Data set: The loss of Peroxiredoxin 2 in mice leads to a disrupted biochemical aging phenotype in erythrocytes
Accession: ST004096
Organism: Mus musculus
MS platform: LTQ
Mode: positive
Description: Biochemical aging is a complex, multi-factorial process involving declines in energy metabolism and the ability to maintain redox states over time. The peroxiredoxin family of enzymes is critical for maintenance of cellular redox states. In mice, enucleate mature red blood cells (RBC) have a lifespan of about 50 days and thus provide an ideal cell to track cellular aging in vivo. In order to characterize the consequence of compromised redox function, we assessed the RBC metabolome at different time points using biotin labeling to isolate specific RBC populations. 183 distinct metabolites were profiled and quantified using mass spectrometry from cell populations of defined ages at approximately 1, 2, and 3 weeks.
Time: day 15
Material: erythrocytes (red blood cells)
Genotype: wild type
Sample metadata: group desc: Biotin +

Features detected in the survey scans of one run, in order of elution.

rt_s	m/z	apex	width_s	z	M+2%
294	119.1	1.3e4	6	-	-
294	649.3	9.9e3	3	-	-
294	343.2	4.1e4	3	-	-
294	423.2	2.8e4	3	-	-
294	460.3	1.5e4	5	-	-
294	476.5	1.2e4	9	-	-
294	416.6	2.7e4	2	-	-
294	677.9	9.0e3	4	-	-
294	142.2	8.9e3	3	-	-
294	117.2	7.8e3	11	-	-
295	255.2	4.3e4	3	-	-
295	284.1	3.6e4	2	-	-
295	999.7	2.4e4	3	-	-
295	156.2	7.7e3	6	-	-
295	262.1	3.7e4	5	-	-
295	250.0	3.4e4	2	-	-
295	812.0	3.0e4	5	-	-
295	526.2	1.8e4	2	-	-
295	575.4	1.8e4	2	-	-
295	680.8	1.6e4	3	-	-
295	758.1	1.1e4	4	-	-
295	729.4	9.6e3	2	-	-
296	411.1	5.4e4	5	-	-
296	267.2	3.4e4	4	-	-
296	305.2	3.1e4	2	-	-
296	683.9	1.5e4	2	-	-
296	488.2	1.4e4	3	-	-
296	510.2	9.8e3	5	-	-
296	634.1	9.6e3	4	-	-
296	568.6	9.4e3	3	-	-
296	512.3	8.8e3	3	-	-
296	723.3	8.2e3	5	-	-
296	699.6	8.2e3	3	-	-
296	498.2	6.7e4	3	1	-
296	547.4	6.4e4	2	1	10
296	503.3	4.9e4	2	1	-
296	332.1	4.8e4	2	-	-
296	220.1	2.6e4	17	-	-
296	333.1	2.4e4	2	-	-
296	481.0	1.6e4	5	-	-
296	523.6	1.2e4	4	-	-
296	609.8	1.1e4	3	-	-
296	238.3	9.6e3	3	-	-
296	586.3	6.0e4	2	1	-
296	402.2	4.4e4	2	-	-
296	591.4	3.8e4	3	1	-
296	811.4	2.5e4	5	-	-
296	480.3	7.6e3	9	-	-
297	244.2	6.7e4	2	-	-
297	356.1	6.0e4	2	1	-
297	403.0	5.9e4	2	-	-
297	399.3	5.3e4	3	-	-
297	411.9	4.6e4	12	-	-
297	630.3	2.7e4	2	1	-
297	405.0	2.3e4	3	1	-
297	635.4	2.2e4	3	-	-
297	408.4	2.0e4	5	-	-
297	473.5	1.7e4	3	-	-
297	524.3	1.4e4	8	-	-
297	629.6	1.1e4	3	-	-
297	518.3	3.3e4	3	1	-
297	444.0	2.0e4	1	-	-
297	948.1	1.8e4	3	1	-
297	449.3	1.8e4	3	-	-
297	425.4	1.7e4	3	-	-
297	474.4	1.3e4	2	-	-
297	132.3	1.2e4	5	-	-
297	637.9	9.1e3	3	-	-
297	154.2	8.9e3	10	-	-
297	430.0	8.8e3	3	-	-
297	654.2	8.6e3	2	-	-
297	807.9	8.3e3	4	-	-
298	330.1	5.3e4	2	-	-
298	329.2	5.3e4	5	-	-
298	352.2	5.0e4	2	-	-
298	389.1	4.1e4	2	-	-
298	331.1	3.2e4	5	-	-
298	351.2	2.9e4	2	-	-
298	353.3	2.7e4	6	-	-
298	350.2	2.6e4	5	-	-
298	388.2	2.5e4	5	-	-
298	674.3	1.6e4	3	-	-
298	937.3	1.4e4	6	-	-
298	868.4	1.2e4	5	-	-
298	520.3	1.1e4	6	-	-
298	482.2	9.1e3	8	-	-
298	519.1	9.0e3	3	-	-
298	452.2	2.9e4	2	-	-
298	477.9	1.5e4	4	-	-
298	556.5	9.9e3	2	-	-
298	599.3	7.8e3	4	-	-
299	410.9	6.3e4	4	-	-
299	834.4	1.3e4	5	-	-
299	972.2	9.9e3	3	-	-
299	568.2	7.6e3	5	-	-
299	113.2	1.8e4	9	-	-
299	706.4	1.5e4	2	-	-
299	467.1	1.3e4	6	-	-
299	497.2	1.1e4	6	-	-
299	614.3	9.0e3	5	-	-
299	539.2	8.5e3	3	-	-
299	743.2	7.5e3	4	-	-
299	507.3	1.1e4	3	-	-
300	523.1	2.7e4	2	-	-
300	505.4	2.3e4	3	-	-
300	522.2	2.0e4	4	-	-
300	506.4	1.3e4	3	-	-
300	608.3	1.2e4	4	-	-
300	485.2	1.2e4	5	-	-
300	727.2	8.9e3	4	-	-
300	405.4	7.6e3	3	-	-
300	735.8	7.5e3	2	-	-
300	311.2	6.2e4	2	-	-
300	328.1	3.6e4	3	-	-
300	327.1	3.6e4	3	-	-
300	606.3	3.3e4	4	-	-
300	233.3	3.1e4	3	-	-
300	576.1	2.6e4	3	1	-
300	242.2	2.4e4	6	-	-
300	500.3	2.3e4	3	1	-
300	468.0	1.7e4	7	-	-
300	462.3	1.3e4	5	-	-
300	495.4	1.1e4	2	-	-
300	693.8	9.7e3	2	-	-
300	560.3	7.7e3	6	-	-
301	320.1	2.7e4	3	-	-
301	834.8	2.5e4	4	1	-
301	465.0	1.8e4	3	-	-
301	466.0	1.6e4	5	-	-
301	464.1	1.4e4	3	-	-
301	512.2	3.1e4	2	-	-
301	517.4	1.7e4	5	-	-
301	805.8	1.3e4	6	-	-
301	676.3	8.0e3	6	-	-
302	432.0	6.3e4	2	-	-
302	437.2	2.6e4	3	1	-
302	342.2	2.3e4	9	-	-
302	530.2	1.4e4	3	-	-
302	656.2	1.0e4	5	-	-
302	165.0	3.9e4	21	-	-
302	333.3	3.6e4	3	-	-
302	465.3	1.8e4	3	-	-
302	671.0	1.2e4	4	-	-
302	564.3	1.0e4	5	-	-
302	673.7	9.0e3	3	-	-
302	718.3	8.7e3	3	-	-
302	637.4	8.6e3	5	-	-
302	243.2	4.7e4	3	-	-
302	714.5	2.2e4	2	-	-
302	570.1	2.1e4	2	-	-
302	810.4	1.8e4	4	-	-
302	458.3	1.8e4	3	-	-
302	804.5	1.7e4	3	-	-
302	463.4	1.2e4	4	-	-
302	490.4	1.2e4	8	-	-
302	713.0	1.1e4	2	-	-
302	492.3	9.2e3	3	-	-
302	724.6	9.1e3	8	-	-
302	717.2	8.9e3	4	-	-
302	480.4	7.9e3	2	-	-
302	429.2	7.9e3	8	-	-
302	487.2	7.9e3	3	-	-
303	326.4	5.9e4	2	-	-
303	690.3	5.1e4	2	1	-
303	334.2	3.5e4	2	-	-
303	649.5	2.5e4	7	1	-
303	371.3	2.3e4	6	-	-
303	550.4	1.9e4	3	-	-
303	529.3	1.5e4	9	-	-
303	689.4	1.4e4	2	-	-
303	483.6	1.3e4	3	-	-
303	481.4	8.8e3	5	-	-
303	947.9	8.4e3	2	-	-
303	461.3	7.6e3	4	-	-
303	605.4	4.9e4	3	-	-
303	600.2	4.8e4	3	1	24
303	556.3	4.8e4	3	1	-
303	644.3	3.4e4	3	1	-
303	281.2	3.4e4	2	-	-
303	322.2	2.4e4	6	-	-
303	693.6	2.1e4	4	-	-
303	692.0	2.0e4	3	-	-
303	428.2	1.4e4	6	-	-
303	475.4	1.4e4	8	-	-
303	457.4	9.7e3	5	-	-
303	128.3	9.1e3	12	-	-
303	620.3	8.7e3	2	-	-
303	731.5	8.7e3	3	-	-
304	263.3	7.1e4	2	-	-
304	398.3	6.5e4	2	-	-
304	561.4	3.6e4	4	1	-
304	389.2	2.2e4	4	-	-
304	688.3	1.8e4	3	-	-
304	662.5	1.8e4	3	-	-
304	806.7	8.5e3	5	-	-
304	482.3	8.5e3	4	-	-
304	214.3	4.4e4	2	-	-
304	286.2	3.5e4	4	-	-
304	686.2	3.2e4	4	1	-
304	222.2	1.5e4	14	-	-
